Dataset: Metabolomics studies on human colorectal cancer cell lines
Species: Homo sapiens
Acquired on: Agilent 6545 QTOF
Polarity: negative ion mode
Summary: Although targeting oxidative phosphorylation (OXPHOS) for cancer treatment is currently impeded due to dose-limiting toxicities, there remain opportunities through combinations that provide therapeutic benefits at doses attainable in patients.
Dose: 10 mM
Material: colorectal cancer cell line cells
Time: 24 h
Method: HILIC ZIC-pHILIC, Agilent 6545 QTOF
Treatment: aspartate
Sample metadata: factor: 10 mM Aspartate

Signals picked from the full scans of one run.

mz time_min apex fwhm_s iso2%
198.954 25.28 9.5e3 11 -
342.024 25.32 2.4e3 199 -
314.885 25.33 2.6e3 47 -
242.978 25.33 2.5e3 6 -
302.930 25.33 2.4e3 14 -
335.039 25.33 2.0e3 24 -
197.957 25.36 3.2e3 11 -
197.973 25.36 2.5e3 11 -
488.871 25.36 2.2e3 5 -
603.985 25.36 2.1e3 16 -
417.095 25.37 7.8e3 11 -
410.897 25.37 2.5e3 5 -
232.931 25.38 5.9e3 14 -
486.900 25.41 6.3e3 5 -
370.884 25.43 2.6e3 24 -
268.010 25.45 2.7e3 164 -
178.908 25.46 2.2e3 76 -
120.973 25.48 4.7e3 124 -
120.988 25.48 4.3e3 143 -
189.032 25.48 2.4e3 41 -
389.914 25.49 2.9e3 14 -
344.062 25.50 2.3e3 14 -
197.958 25.54 3.1e3 7 -
173.973 25.55 2.2e3 43 -
242.979 25.55 2.1e3 9 -
436.109 25.58 3.5e3 13 -
510.900 25.58 2.7e3 4 -
197.972 25.59 2.1e3 3 -
198.954 25.60 8.5e3 6 -
198.968 25.60 6.2e3 6 -
254.919 25.60 2.3e3 9 -
252.998 25.63 3.6e3 34 -
409.922 25.63 3.2e3 5 -
196.905 25.66 6.2e3 5 -
410.900 25.66 3.1e3 63 -
329.945 25.66 2.4e3 20 -
336.899 25.67 3.1e3 32 -
253.018 25.68 4.6e3 34 -
426.079 25.68 2.4e3 16 -
259.921 25.68 2.0e3 21 -
177.897 25.69 2.2e3 20 -
418.098 25.69 2.1e3 10 -
566.844 25.70 2.0e3 43 -
198.968 25.73 6.7e3 5 -
468.866 25.73 2.3e3 51 -
330.943 25.74 2.5e3 11 -
196.905 25.75 5.7e3 8 -
302.927 25.75 2.1e3 5 -
544.869 25.80 1.9e3 15 -
174.956 25.81 2.6e3 9 -
451.077 25.81 2.2e3 113 -
198.960 25.82 9.2e3 5 -
257.924 25.82 2.2e3 66 -
329.946 25.82 2.1e3 4 -
196.908 25.83 5.6e3 32 -
273.903 25.83 2.4e3 9 -
188.998 25.83 2.1e3 31 -
253.013 25.84 4.9e3 5 -
330.943 25.84 2.7e3 4 -
436.109 25.85 4.2e3 5 -
603.985 25.85 2.2e3 13 -
78.978 25.86 2.1e3 43 -
197.973 25.86 2.0e3 13 -
250.966 25.89 3.2e3 126 -
198.968 25.91 6.4e3 5 -
510.900 25.91 3.8e3 4 -
197.958 25.93 3.1e3 13 -
432.897 25.95 2.4e3 89 -
329.945 25.96 2.5e3 28 -
335.039 25.96 2.3e3 35 -
344.062 25.98 2.7e3 21 -
330.923 25.99 4.5e3 113 -
272.902 26.01 6.7e3 37 -
111.009 26.01 3.0e3 39 -
426.081 26.03 2.0e3 11 -
197.963 26.04 3.1e3 8 -
347.105 26.04 2.4e3 8 -
326.030 26.05 2.7e3 20 -
589.880 26.05 2.3e3 18 -
344.041 26.10 4.6e3 87 -
409.922 26.10 3.7e3 12 -
163.988 26.10 2.2e3 101 -
603.986 26.10 2.1e3 8 -
389.913 26.11 2.9e3 7 -
245.918 26.11 2.4e3 12 -
335.037 26.12 2.1e3 4 -
335.042 26.14 2.5e3 21 -
436.109 26.16 4.3e3 10 -
173.120 26.16 2.0e3 20 -
173.104 26.19 4.4e3 22 -
314.885 26.19 2.0e3 21 -
173.973 26.20 2.3e3 18 -
416.088 26.20 2.3e3 16 -
426.101 26.22 2.0e3 14 -
191.036 26.23 5.9e3 136 -
389.913 26.23 3.2e3 3 -
334.859 26.25 2.2e3 76 -
512.874 26.26 2.5e3 103 -
196.905 26.27 3.9e3 11 -
606.862 26.27 2.2e3 112 -
147.029 26.28 2.5e3 124 -
566.849 26.28 2.3e3 33 -
96.960 26.29 8.3e3 106 -
242.964 26.29 3.4e3 5 -
178.909 26.29 2.0e3 41 -
434.122 26.30 2.1e3 7 -
570.841 26.31 3.9e3 116 -
258.940 26.31 3.8e3 54 -
668.826 26.31 2.2e3 35 -
510.875 26.32 8.7e3 128 -
197.958 26.32 3.0e3 31 -
389.914 26.32 3.0e3 7 -
344.062 26.32 2.7e3 9 -
197.973 26.34 2.1e3 9 -
467.892 26.34 2.0e3 14 -
467.867 26.35 3.9e3 59 -
436.110 26.36 4.5e3 10 -
590.851 26.36 4.1e3 109 -
196.922 26.37 2.0e3 5 -
198.968 26.38 6.9e3 25 -
544.870 26.38 2.9e3 24 -
257.925 26.38 2.1e3 26 -
622.821 26.39 2.0e3 101 -
492.863 26.42 2.7e3 107 -
411.112 26.43 4.6e3 9 -
468.867 26.43 4.4e3 121 -
509.877 26.43 3.0e3 80 -
335.035 26.43 2.3e3 8 -
242.980 26.44 2.1e3 24 -
666.829 26.45 5.2e3 109 -
373.082 26.45 2.2e3 109 -
648.818 26.46 2.9e3 96 -
418.100 26.47 2.3e3 6 -
587.855 26.48 3.4e3 112 -
198.959 26.49 9.2e3 12 -
249.995 26.49 4.0e3 14 -
434.122 26.51 2.4e3 10 -
417.096 26.52 8.2e3 7 -
344.062 26.54 2.7e3 40 -
336.919 26.54 2.3e3 6 -
121.044 26.54 2.3e3 64 -
466.892 26.55 7.1e3 14 28
242.979 26.55 2.2e3 8 -
326.052 26.55 1.9e3 16 -
196.905 26.56 2.2e3 9 -
251.050 26.57 2.0e3 49 -
389.914 26.60 3.1e3 7 -
326.032 26.62 3.1e3 19 -
314.885 26.62 2.1e3 79 -
176.912 26.63 2.3e3 10 -
121.030 26.64 3.5e3 139 -
510.900 26.66 4.2e3 5 -
418.098 26.67 2.3e3 7 -
164.035 26.69 8.5e3 195 -
232.942 26.70 5.7e3 10 -
165.018 26.70 4.2e3 141 -
197.961 26.70 3.4e3 3 -
668.826 26.70 2.0e3 68 -
238.144 26.71 2.1e3 8 -
192.911 26.72 2.0e3 21 -
302.927 26.73 2.1e3 14 -
274.913 26.74 3.0e3 11 -
335.036 26.75 2.2e3 5 -
197.962 26.78 3.0e3 5 -
165.037 26.78 2.9e3 147 -
173.973 26.78 2.3e3 29 -
272.902 26.80 3.1e3 9 -
466.891 26.81 6.6e3 10 -
197.958 26.82 2.6e3 9 -
437.088 26.82 2.6e3 94 -
336.920 26.83 2.3e3 9 -
511.875 26.84 3.2e3 109 -
198.959 26.88 9.5e3 7 -
510.901 26.88 3.5e3 7 -
196.909 26.88 2.5e3 18 -
249.994 26.89 4.0e3 34 -
451.078 26.89 2.9e3 82 -
78.971 26.89 2.4e3 5 -
544.870 26.91 2.6e3 8 -
426.101 26.91 2.0e3 14 -
252.998 26.92 5.8e3 106 -
389.913 26.92 3.4e3 14 -
250.966 26.93 2.1e3 14 -
390.890 26.94 5.6e3 142 -
544.845 26.96 5.8e3 122 -
120.053 26.96 5.0e3 5 -
390.912 26.96 2.8e3 12 -
198.970 26.99 6.6e3 7 -
334.544 26.99 2.8e3 14 -
667.828 26.99 2.4e3 100 -
156.945 26.99 2.2e3 41 -
232.943 27.02 6.5e3 21 -
258.940 27.02 3.4e3 16 -
326.031 27.02 3.3e3 16 -
250.947 27.05 4.2e3 46 -
197.958 27.05 3.4e3 44 -
487.901 27.06 2.8e3 6 -
163.990 27.06 2.3e3 7 -
257.924 27.07 2.5e3 43 -
242.980 27.07 2.4e3 7 -
545.844 27.07 2.3e3 112 -
251.031 27.09 3.4e3 62 -
334.860 27.09 2.3e3 32 -
436.109 27.10 5.0e3 7 -
389.914 27.10 3.2e3 16 -
336.919 27.11 2.7e3 4 -
334.547 27.11 2.5e3 4 -
416.087 27.11 2.4e3 106 -
259.921 27.11 2.0e3 72 -
418.098 27.13 2.2e3 6 -
426.578 27.13 2.2e3 31 -
589.877 27.13 2.2e3 8 -
467.868 27.15 4.5e3 87 -
546.843 27.16 2.0e3 114 -
197.974 27.16 2.0e3 11 -
272.902 27.17 3.1e3 37 -
335.043 27.17 2.9e3 5 -
250.966 27.18 2.4e3 39 -
603.986 27.19 2.2e3 7 -
564.855 27.23 9.0e3 116 -
418.100 27.24 2.4e3 6 -
326.033 27.25 3.2e3 20 -
196.911 27.25 2.4e3 7 -
467.892 27.25 2.1e3 15 -
253.018 27.26 6.7e3 106 -
330.923 27.26 3.1e3 32 -
208.042 27.26 3.0e3 161 -
274.913 27.27 2.8e3 5 -
174.972 27.29 2.2e3 18 -
156.946 27.32 2.3e3 14 -
828.988 27.33 2.7e3 132 -
335.040 27.33 2.7e3 3 -
303.543 27.33 2.4e3 15 -
718.809 27.33 2.0e3 57 -
436.109 27.34 5.4e3 5 -
344.062 27.34 3.5e3 22 -
544.870 27.34 3.3e3 17 -
412.114 27.34 2.9e3 7 -
240.142 27.35 3.2e3 62 -
251.031 27.36 3.2e3 39 -
389.914 27.36 3.1e3 30 -
390.911 27.36 3.0e3 24 -
373.081 27.36 2.0e3 22 -
487.899 27.37 2.6e3 6 -
492.862 27.37 2.1e3 34 -
417.095 27.38 8.6e3 5 -
389.891 27.38 6.6e3 132 -
189.032 27.38 4.2e3 80 -
311.912 27.38 2.0e3 37 -
510.901 27.40 2.7e3 5 -
426.098 27.40 2.6e3 6 -
234.923 27.40 2.2e3 32 -
156.948 27.41 3.0e3 3 -
257.925 27.41 2.7e3 54 -
641.832 27.42 2.9e3 111 -
426.579 27.43 2.0e3 14 -
434.099 27.44 5.7e3 112 -
240.161 27.44 3.1e3 12 -
488.876 27.44 3.0e3 147 -
352.869 27.44 2.2e3 59 -
198.969 27.45 6.2e3 15 -
336.919 27.45 3.5e3 12 -
334.859 27.45 2.2e3 14 -
589.876 27.45 2.0e3 5 -
249.995 27.46 3.0e3 32 -
164.051 27.47 4.2e3 186 -
436.087 27.49 9.3e3 162 -
467.891 27.49 2.7e3 11 -
224.020 27.49 2.3e3 66 -
603.986 27.49 2.0e3 7 -
426.078 27.50 3.9e3 85 -
565.854 27.50 2.8e3 108 -
426.102 27.50 2.7e3 7 -
293.899 27.50 2.1e3 39 -
544.870 27.51 2.7e3 9 -
396.887 27.51 2.4e3 47 -
344.041 27.53 6.1e3 96 -
334.565 27.54 2.0e3 20 -
418.099 27.55 2.5e3 11 -
417.095 27.59 8.9e3 8 -
240.142 27.59 3.0e3 10 -
294.896 27.60 2.4e3 26 -
198.958 27.61 9.6e3 3 -
466.893 27.61 7.1e3 19 -
413.098 27.61 3.7e3 74 -
191.036 27.61 2.6e3 24 -
191.019 27.62 5.0e3 26 -
391.092 27.62 2.7e3 95 -
426.077 27.63 3.9e3 14 -
642.831 27.63 3.2e3 101 -
234.926 27.63 3.0e3 7 -
362.055 27.63 2.2e3 16 -
417.577 27.63 2.0e3 20 -
303.545 27.64 2.9e3 21 -
197.973 27.64 2.1e3 6 -
640.832 27.65 7.6e3 112 -
253.014 27.65 5.2e3 4 -
347.103 27.65 3.4e3 128 -
325.539 27.65 2.2e3 16 -
208.025 27.67 6.1e3 161 -
328.946 27.67 5.2e3 22 -
603.984 27.68 2.0e3 6 -
306.076 27.69 4.2e3 57 -
253.018 27.70 4.9e3 15 -
326.038 27.70 2.6e3 5 -
396.864 27.71 4.3e3 57 -
414.876 27.71 2.9e3 53 -
588.879 27.72 3.1e3 8 -
312.549 27.72 2.0e3 22 -
544.871 27.73 2.7e3 20 -
373.081 27.73 2.6e3 45 -
489.090 27.73 2.5e3 11 -
78.978 27.73 2.2e3 38 -
326.029 27.75 3.0e3 4 -
412.091 27.76 6.4e3 69 -
426.079 27.76 3.8e3 30 -
156.960 27.76 2.7e3 18 -
242.103 27.76 2.3e3 66 -
293.910 27.79 2.4e3 4 -
234.923 27.81 3.9e3 19 -
474.842 27.82 3.2e3 49 -
337.899 27.82 2.2e3 60 -
306.097 27.82 2.2e3 30 -
334.566 27.82 2.1e3 10 -
362.055 27.82 2.0e3 26 -
326.036 27.84 3.0e3 7 -
196.921 27.84 2.5e3 18 -
253.016 27.85 4.4e3 16 -
325.544 27.85 2.3e3 3 -
426.579 27.85 2.1e3 24 -
344.062 27.86 3.1e3 6 -
233.039 27.86 3.0e3 44 -
128.035 27.87 2.3e3 39 -
238.128 27.88 8.1e3 98 -
188.093 27.88 3.8e3 42 -
336.919 27.88 3.4e3 13 -
293.893 27.89 3.6e3 11 -
334.543 27.89 3.2e3 56 -
249.995 27.89 2.7e3 11 -
214.918 27.89 2.1e3 5 -
426.101 27.89 2.0e3 16 -
489.089 27.90 2.1e3 6 -
96.990 27.91 4.5e3 7 -
189.031 27.91 4.2e3 51 -
326.030 27.91 3.1e3 9 -
489.066 27.93 4.3e3 60 -
189.047 27.93 2.8e3 12 -
418.099 27.93 2.7e3 10 -
326.051 27.93 2.0e3 9 -
344.042 27.94 5.8e3 15 -
288.971 27.94 2.7e3 135 -
233.020 27.96 5.7e3 93 -
120.053 27.98 5.7e3 6 -
245.917 27.99 2.1e3 68 -
312.905 28.00 2.1e3 20 -
238.146 28.02 4.1e3 101 -
234.940 28.02 3.3e3 5 -
294.893 28.02 3.3e3 16 -
489.089 28.02 2.1e3 15 -
196.921 28.02 2.1e3 15 -
370.870 28.03 3.9e3 6 -
418.098 28.03 2.4e3 42 -
390.890 28.03 2.2e3 9 -
239.157 28.04 9.1e3 127 -
325.541 28.05 2.0e3 17 -
293.911 28.06 3.0e3 15 -
138.937 28.06 2.1e3 11 -
417.095 28.07 9.0e3 24 -
288.948 28.07 4.4e3 88 -
156.959 28.09 5.4e3 16 -
303.542 28.09 2.0e3 7 -
120.053 28.11 4.4e3 6 -
370.881 28.11 4.3e3 119 -
436.109 28.13 3.3e3 14 -
344.045 28.13 2.9e3 16 -
138.939 28.13 2.2e3 7 -
326.035 28.14 3.0e3 13 -
169.098 28.18 2.5e3 43 -
310.921 28.20 5.9e3 9 -
603.986 28.21 2.1e3 8 -
352.880 28.21 2.0e3 25 -
294.909 28.22 2.5e3 7 -
294.889 28.23 4.2e3 16 -
435.105 28.25 5.4e3 7 -
312.904 28.25 2.3e3 13 -
294.893 28.26 4.8e3 17 -
370.889 28.34 2.4e3 7 -
303.544 28.38 2.0e3 21 -
96.990 28.39 4.8e3 9 -
326.032 28.39 3.5e3 34 -
155.962 28.42 7.5e3 47 -
120.053 28.42 5.1e3 13 -
294.890 28.43 4.6e3 4 -
166.054 28.43 4.5e3 75 -
310.922 28.44 6.5e3 7 -
274.900 28.46 2.3e3 10 -
417.095 28.48 7.8e3 13 -
138.937 28.49 2.9e3 34 -
196.920 28.50 2.9e3 17 -
336.919 28.52 3.1e3 19 -
